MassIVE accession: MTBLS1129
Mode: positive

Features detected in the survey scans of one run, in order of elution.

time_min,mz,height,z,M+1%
7.32,175.147,8.8e3,-,-
7.32,482.323,7.6e3,-,-
7.32,818.432,7.1e3,1,61
7.32,131.001,6.1e3,-,-
7.32,149.131,5.6e3,-,-
7.32,190.130,5.5e3,-,-
7.32,534.359,5.3e3,-,-
7.33,189.131,2.7e4,2,33
7.33,383.246,2.5e4,2,49
7.33,393.231,2.1e4,1,24
7.33,411.204,2.1e4,1,29
7.33,543.407,1.4e4,2,81
7.33,384.244,1.2e4,2,42
7.33,539.161,1.1e4,1,41
7.33,576.908,1.1e4,1,25
7.33,207.105,1.0e4,2,26
7.33,360.220,9.6e3,-,-
7.33,507.219,6.8e3,-,-
7.33,163.148,6.3e3,-,-
7.33,544.418,5.3e3,-,-
7.33,538.341,5.3e3,-,-
7.33,536.407,9.0e3,-,-
7.33,461.219,8.5e3,1,30
7.34,399.264,1.6e4,2,52
7.34,222.125,6.5e3,-,-
7.34,523.186,6.2e3,-,-
7.35,313.251,6.1e3,1,24
7.35,387.289,5.8e3,-,-
7.36,326.304,8.7e3,1,24
7.36,222.129,7.3e3,-,-
7.38,299.258,1.1e4,-,-
7.38,142.982,6.2e3,-,-
7.39,184.985,8.4e3,-,-
7.39,143.958,7.0e3,-,-
7.39,225.911,5.4e3,-,-
7.39,428.331,5.3e3,-,-
7.40,354.287,6.0e3,-,-
7.40,735.417,1.7e4,1,41
7.40,361.236,1.2e4,-,-
7.40,496.338,1.1e4,1,21
7.40,489.363,5.9e3,-,-
7.41,125.084,9.9e3,-,-
7.41,552.329,7.0e3,-,-
7.42,621.439,1.2e4,1,24
7.42,546.484,7.7e3,-,-
7.43,369.186,1.2e4,1,22
7.43,308.190,1.2e4,1,19
7.43,326.161,9.8e3,-,-
7.43,538.378,8.1e3,-,-
7.43,333.237,5.8e3,-,-
7.43,560.377,5.7e3,-,-
7.43,493.324,2.5e4,-,-
7.43,371.265,9.3e3,-,-
7.45,669.418,6.9e3,-,-
7.45,723.431,5.8e3,-,-
7.46,293.225,1.3e4,1,22
7.46,383.165,9.2e3,1,25
7.46,768.579,8.4e3,1,28
7.46,389.183,6.6e3,1,23
7.46,779.536,6.4e3,-,-
7.46,717.417,5.5e3,1,43
7.46,351.219,2.1e4,1,31
7.46,518.361,1.9e4,1,29
7.46,329.573,1.0e4,-,-
7.46,247.167,5.4e3,-,-
7.47,811.599,1.0e4,-,-
7.47,522.358,8.0e3,1,28
7.47,435.179,7.3e3,-,-
7.48,480.343,1.8e4,1,22
7.48,306.249,7.5e3,-,-
7.48,405.263,2.0e4,-,-
7.48,261.130,5.8e3,-,-
7.48,142.984,5.6e3,-,-
7.49,679.417,8.0e3,1,42
7.49,489.362,6.7e3,-,-
7.49,378.297,5.5e3,-,-
7.49,215.093,5.4e3,-,-
7.49,325.273,1.4e4,1,23
7.49,251.237,8.2e3,-,-
7.50,343.286,2.4e4,1,13
7.50,621.435,9.7e3,-,-
7.50,234.040,8.6e3,-,-
7.50,217.104,7.1e3,-,-
7.50,708.490,1.1e4,-,-
7.50,125.085,9.9e3,-,-
7.51,338.342,1.5e4,-,-
7.51,310.311,1.1e4,-,-
7.51,241.883,9.1e3,-,-
7.51,77.038,6.0e3,-,-
7.51,280.094,5.8e3,-,-
7.52,427.286,2.6e4,-,-
7.52,256.263,2.3e4,1,20
7.52,406.302,5.8e3,-,-
7.52,381.300,2.1e4,1,22
7.52,403.281,1.4e4,1,22
7.52,289.254,5.7e3,1,27
7.53,311.151,3.1e4,1,21
7.53,352.177,3.0e4,1,21
7.53,318.227,1.1e4,-,-
7.53,293.177,1.1e4,1,19
7.54,255.232,1.6e4,-,-
7.54,484.437,1.5e4,1,25
7.54,334.204,1.2e4,1,18
7.54,299.194,6.4e3,-,-
7.54,450.290,6.7e3,-,-
7.55,510.451,2.3e4,1,31
7.55,738.397,1.6e4,-,-
7.56,455.182,3.7e4,1,25
7.56,714.741,3.2e4,1,12
7.56,368.198,3.1e4,2,40
7.56,473.411,2.6e4,-,-
7.56,735.670,2.3e4,-,-
7.56,159.077,2.2e4,1,9
7.56,377.186,2.0e4,2,44
7.56,325.138,1.2e4,-,-
7.56,753.359,1.1e4,1,42
7.56,529.254,8.6e3,1,31
7.56,360.213,7.9e3,-,-
7.56,721.218,3.9e4,-,-
7.56,804.397,1.5e4,1,38
7.56,378.185,8.6e3,2,45
7.56,703.451,5.9e3,1,33
7.57,633.519,5.9e3,1,45
7.57,755.373,6.0e3,-,-
7.58,327.216,2.7e4,1,32
7.58,118.065,2.6e4,-,-
7.58,669.416,1.8e4,1,37
7.58,757.380,8.6e3,1,30
7.58,135.116,6.9e3,-,-
7.58,527.318,6.7e3,-,-
7.58,163.147,6.1e3,-,-
7.58,171.116,5.9e3,-,-
7.58,121.100,5.6e3,-,-
7.58,259.170,3.7e4,1,18
7.58,717.678,2.7e4,-,-
7.58,359.166,2.0e4,-,-
7.58,207.138,1.7e4,1,15
7.58,687.386,1.4e4,1,46
7.58,666.478,9.6e3,1,26
7.58,794.580,9.5e3,-,-
7.58,203.178,8.9e3,-,-
7.58,128.062,8.5e3,-,-
7.58,411.181,8.2e3,1,25
7.58,131.085,7.6e3,-,-
7.58,115.054,7.6e3,-,-
7.58,223.167,6.9e3,-,-
7.58,209.155,6.6e3,-,-
7.58,191.178,5.5e3,-,-
7.59,235.169,3.2e4,1,20
7.59,270.279,2.6e4,-,-
7.59,217.158,1.0e4,-,-
7.59,223.170,8.0e3,-,-
7.59,675.430,8.0e3,1,39
7.59,417.198,7.2e3,-,-
7.59,249.185,7.0e3,-,-
7.59,769.583,6.7e3,-,-
7.59,177.164,6.6e3,-,-
7.59,209.151,5.9e3,-,-
7.59,813.683,9.8e3,1,49
7.59,796.525,6.3e3,-,-
7.60,405.260,2.4e4,-,-
7.60,480.342,1.8e4,-,-
7.60,762.589,1.2e4,-,-
7.61,283.282,6.3e3,-,-
7.62,425.287,1.5e4,1,20
7.64,407.314,1.0e4,1,26
7.64,217.104,6.6e3,-,-
7.65,665.470,8.0e3,-,-
7.65,387.182,3.2e4,1,23
7.65,369.209,2.2e4,1,24
7.65,385.175,6.4e3,-,-
7.66,489.362,8.6e3,-,-
7.67,506.361,1.2e4,1,26
7.67,443.213,9.7e3,-,-
7.67,788.609,2.5e4,-,-
7.67,796.519,1.4e4,-,-
7.67,259.239,8.5e3,-,-
7.67,371.261,5.4e3,-,-
7.68,319.195,3.3e4,1,18
7.68,802.524,2.8e4,1,41
7.68,725.826,2.1e4,-,-
7.68,753.583,2.0e4,-,-
7.68,790.564,1.8e4,1,28
7.68,343.287,1.7e4,2,51
7.68,741.538,1.6e4,-,-
7.68,175.148,1.5e4,1,15
7.68,848.540,1.4e4,1,38
7.68,728.524,1.3e4,-,-
7.68,189.163,1.3e4,-,-
7.68,546.485,1.2e4,1,47
7.68,762.608,1.2e4,1,21
7.68,792.575,1.1e4,-,-
7.68,730.530,1.1e4,-,-
7.68,746.599,1.1e4,-,-
7.68,207.174,9.6e3,-,-
7.68,163.148,9.4e3,-,-
7.68,798.522,9.2e3,1,34
7.68,344.241,9.1e3,1,34
7.68,605.548,9.0e3,1,40
7.68,221.227,8.3e3,-,-
7.68,780.834,7.6e3,-,-
7.68,876.561,7.1e3,-,-
7.68,820.525,7.0e3,1,43
7.68,795.580,6.9e3,-,-
7.68,711.541,6.2e3,-,-
7.68,165.125,6.1e3,-,-
7.68,219.210,5.9e3,-,-
7.68,303.215,5.8e3,-,-
7.68,745.476,5.7e3,-,-
7.68,721.472,5.5e3,-,-
7.68,896.533,5.4e3,1,34
7.68,752.522,3.7e4,-,-
7.68,766.567,3.3e4,1,30
7.68,782.850,2.7e4,1,7
7.68,732.551,2.6e4,-,-
7.68,335.166,2.3e4,1,21
7.68,850.551,2.2e4,1,38
7.68,835.663,1.9e4,1,53
7.68,666.480,1.8e4,1,34
7.68,854.562,1.7e4,1,43
7.68,748.524,1.5e4,1,47
7.68,161.132,1.3e4,-,-
7.68,393.198,1.3e4,1,18
7.68,816.588,1.3e4,1,37
7.68,856.575,1.2e4,1,36
7.68,707.376,1.1e4,-,-
7.68,147.117,1.1e4,-,-
7.68,149.132,1.1e4,-,-
7.68,740.551,1.1e4,-,-
7.68,193.158,1.1e4,-,-
7.68,793.554,1.0e4,-,-
7.68,764.549,1.0e4,1,24
7.68,723.497,9.9e3,-,-
7.68,639.387,9.9e3,1,44
7.68,179.143,9.5e3,-,-
7.68,789.627,9.3e3,-,-
7.68,133.101,9.0e3,-,-
7.68,627.532,8.8e3,-,-
7.68,820.516,7.3e3,-,-
7.68,603.534,7.1e3,1,38
7.68,536.370,6.8e3,-,-
7.68,119.085,6.7e3,-,-
7.68,814.559,6.7e3,-,-
7.68,360.220,6.7e3,-,-
7.68,263.530,6.6e3,-,-
7.68,846.528,6.6e3,-,-
7.68,406.264,6.5e3,-,-
7.68,105.069,6.2e3,-,-
7.68,543.480,6.1e3,1,40
7.68,461.187,6.1e3,-,-
7.68,109.101,5.6e3,-,-
7.68,359.240,5.6e3,-,-
7.68,722.507,5.5e3,-,-
7.69,361.233,1.9e4,1,33
7.69,742.540,1.4e4,-,-
7.69,621.429,1.2e4,-,-
7.69,437.195,1.0e4,-,-
7.69,731.602,1.0e4,-,-
7.69,872.535,8.8e3,1,37
7.69,135.116,8.4e3,-,-
7.69,341.161,6.9e3,-,-
7.69,91.054,5.3e3,-,-
7.69,413.266,2.0e4,-,-
7.69,744.580,8.6e3,-,-
7.69,121.101,5.5e3,-,-
7.70,261.130,8.0e3,-,-
7.70,743.556,6.9e3,-,-
7.70,623.318,5.7e3,-,-
7.70,379.282,2.8e4,1,23
7.70,626.397,6.9e3,-,-
7.71,301.074,1.2e4,1,19
7.71,248.245,1.0e4,-,-
7.71,425.280,8.2e3,1,28
7.71,376.775,6.3e3,-,-
7.71,283.265,1.8e4,-,-
7.71,441.253,1.7e4,1,24
7.71,385.261,9.5e3,2,51
7.71,368.287,7.3e3,2,61
7.71,227.627,6.0e3,2,30
7.73,363.265,1.5e4,2,43
7.73,355.283,5.9e3,-,-
7.73,485.359,2.0e4,1,26
7.73,415.236,1.4e4,1,25
7.73,239.237,7.2e3,-,-
7.73,350.256,7.1e3,2,40
7.74,353.266,2.2e4,-,-
7.74,354.283,7.8e3,-,-
7.78,623.313,1.1e4,1,29
7.78,510.355,2.8e4,1,24
7.78,621.439,1.2e4,-,-
7.78,425.214,5.3e3,-,-
7.79,210.128,1.1e4,1,19
7.79,538.482,8.7e3,-,-
7.79,512.501,2.1e4,1,37
7.80,574.384,9.9e3,1,28
7.80,331.262,2.2e4,1,22
7.80,552.402,2.1e4,1,23
7.81,441.253,3.5e4,1,24
7.81,375.225,3.4e4,-,-
7.81,484.470,1.4e4,1,34
7.81,744.580,7.2e3,-,-
7.82,554.421,4.0e4,2,66
7.82,386.260,1.3e4,2,44
7.82,284.264,7.8e3,-,-
7.82,362.237,7.7e3,-,-
7.82,149.132,6.1e3,-,-
7.82,385.260,2.8e4,2,46
7.82,669.416,1.7e4,1,38
7.82,339.623,1.7e4,-,-
7.82,765.540,1.5e4,1,74
7.82,368.287,1.4e4,2,62
7.82,413.217,1.2e4,1,28
7.82,494.316,1.2e4,1,20
7.82,425.276,8.7e3,1,33
7.82,135.116,8.0e3,-,-
7.82,580.333,7.6e3,-,-
7.82,546.428,7.3e3,2,75
7.82,104.107,6.7e3,-,-
7.82,411.220,6.3e3,1,29
7.82,121.101,6.1e3,-,-
7.82,384.262,5.9e3,-,-
7.83,558.353,3.5e4,1,28
7.83,822.465,3.3e4,1,52
7.83,625.390,2.8e4,1,32
7.83,227.627,1.1e4,-,-
7.83,518.360,6.7e3,-,-
7.83,363.308,5.9e3,-,-
7.83,713.442,8.4e3,1,39
7.84,578.416,2.4e4,1,25
7.84,600.400,1.0e4,1,40
7.84,289.250,8.4e3,-,-
7.84,236.070,5.5e3,-,-
7.85,351.226,1.6e4,1,20
7.85,363.182,2.9e4,1,25
7.86,539.350,3.4e4,1,24
7.87,559.130,2.1e4,1,44
7.87,371.101,1.7e4,1,37
7.87,355.071,1.4e4,-,-
7.88,142.991,5.5e3,-,-
7.88,197.173,2.4e4,-,-
7.89,98.961,1.9e4,-,-
7.89,199.188,9.2e3,-,-
7.89,142.987,6.0e3,-,-
7.89,90.508,3.9e4,-,-
7.89,91.505,1.5e4,-,-
7.90,444.331,1.8e4,-,-
7.90,533.386,1.3e4,-,-
7.90,867.535,8.5e3,-,-
7.91,165.990,1.1e4,-,-
7.91,100.957,7.4e3,-,-
7.92,105.953,8.2e3,-,-
7.92,103.956,1.8e4,-,-
7.93,488.357,3.4e4,-,-
7.93,184.986,1.6e4,-,-
7.93,143.959,1.0e4,-,-
7.93,798.538,7.2e3,-,-
7.93,99.513,1.2e4,-,-
7.93,328.319,5.4e3,-,-
7.94,359.238,6.3e3,-,-
7.94,489.360,8.5e3,-,-
7.95,141.983,3.6e4,-,-
7.95,217.104,8.4e3,-,-
7.95,428.334,7.9e3,-,-
7.95,766.567,7.0e3,-,-
7.95,667.556,7.0e3,-,-
7.96,140.996,1.5e4,-,-
7.96,472.360,7.1e3,-,-
7.96,186.980,6.2e3,-,-
7.96,166.104,6.1e3,-,-
7.96,138.102,5.3e3,-,-
7.96,665.465,8.5e3,-,-
7.97,798.524,7.0e3,-,-
7.97,236.070,6.1e3,-,-
7.97,148.087,6.0e3,-,-
7.98,538.339,1.4e4,-,-
7.98,867.539,8.9e3,-,-
7.99,496.369,6.0e3,-,-
8.00,194.154,1.7e4,-,-
8.00,196.314,6.6e3,-,-
8.01,332.331,1.6e4,-,-
8.01,256.263,1.4e4,-,-
8.01,310.308,9.6e3,-,-
8.01,371.225,5.9e3,1,34
8.01,564.339,1.2e4,-,-
8.01,387.197,1.1e4,1,19
8.01,445.230,7.6e3,1,28
8.01,755.531,7.4e3,-,-
8.01,315.269,6.0e3,-,-
8.02,792.573,5.6e3,-,-
8.02,540.534,2.3e4,1,37
8.02,724.538,1.4e4,-,-
8.02,794.593,7.1e3,-,-
8.02,217.104,6.9e3,-,-
8.03,734.564,6.1e3,-,-
8.03,676.546,2.6e4,1,21
8.03,788.609,2.2e4,-,-
8.03,762.589,1.4e4,-,-
8.03,733.555,6.9e3,-,-
8.03,706.586,6.8e3,-,-
8.04,787.601,2.6e4,-,-
